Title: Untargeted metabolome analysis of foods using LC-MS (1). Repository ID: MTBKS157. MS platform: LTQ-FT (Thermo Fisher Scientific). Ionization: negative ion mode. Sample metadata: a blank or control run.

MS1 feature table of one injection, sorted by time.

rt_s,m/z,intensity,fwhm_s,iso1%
6334,394.634,1.3e3,43,-
6334,335.796,1.3e3,42,-
6334,570.660,1.0e3,20,-
6337,552.479,1.7e3,31,-
6340,307.856,2.6e3,16,-
6340,1381.144,1.4e3,19,-
6340,279.770,8.8e2,21,-
6343,690.580,2.5e3,39,-
6346,355.731,7.3e2,58,-
6367,690.568,1.7e3,32,-
6371,322.193,1.3e3,35,-
6371,190.928,9.1e2,11,-
6376,552.457,1.0e3,70,-
6381,690.554,1.4e3,19,-
6381,613.827,1.2e3,21,-
6384,424.957,7.5e2,18,-
6388,613.841,1.6e3,51,-
6388,552.463,1.0e3,7,-
6399,1381.103,7.9e2,50,-
6407,613.819,1.0e3,22,-
